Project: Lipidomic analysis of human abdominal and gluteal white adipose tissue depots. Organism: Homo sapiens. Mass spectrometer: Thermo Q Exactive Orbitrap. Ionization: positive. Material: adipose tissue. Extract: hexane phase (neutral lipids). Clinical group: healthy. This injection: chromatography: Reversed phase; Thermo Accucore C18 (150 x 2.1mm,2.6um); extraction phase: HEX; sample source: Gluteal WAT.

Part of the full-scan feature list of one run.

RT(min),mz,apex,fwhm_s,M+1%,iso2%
19.18,976.829,1.1e6,21,-,-
19.18,937.802,9.8e5,34,-,-
19.18,960.800,6.0e5,13,-,-
19.18,329.006,4.0e5,21,-,-
19.23,923.867,1.0e6,10,-,-
19.23,995.729,8.8e5,13,87,-
19.23,684.490,4.1e5,26,-,-
19.23,293.211,3.4e5,34,-,-
19.27,259.154,3.1e5,21,-,-
19.36,312.363,5.3e5,29,-,-
19.40,945.717,1.1e6,21,96,-
19.53,496.445,1.2e6,21,-,-
19.57,903.799,1.3e6,18,-,-
19.66,269.211,3.5e5,13,-,-
19.75,871.939,9.2e5,39,-,-
19.75,313.274,7.7e5,44,-,-
19.79,953.757,1.4e6,13,68,-
19.79,488.396,5.5e5,44,-,-
19.79,284.332,3.4e5,37,-,-
19.88,312.363,6.6e5,26,-,-
19.92,923.885,1.3e6,10,-,-
19.92,589.521,5.1e5,18,-,-
19.92,419.248,2.9e5,23,-,-
20.01,780.708,1.4e6,10,56,-
20.01,304.300,1.3e6,36,-,-
20.01,907.706,1.1e6,13,61,-
20.01,835.826,9.7e5,13,-,-
20.01,787.679,6.7e5,18,-,-
20.01,295.228,6.6e5,36,-,-
20.01,392.289,6.5e5,26,-,-
20.01,778.731,5.8e5,13,-,-
20.01,420.333,3.5e5,26,-,-
20.01,474.307,3.1e5,26,-,-
20.01,259.155,2.8e5,18,-,-
20.05,561.489,1.2e6,16,-,-
20.05,818.727,8.1e5,21,-,-
20.05,612.557,6.4e5,97,-,-
20.05,355.285,5.8e5,29,-,-
20.05,551.504,5.1e5,23,-,-
20.05,868.687,5.0e5,16,-,-
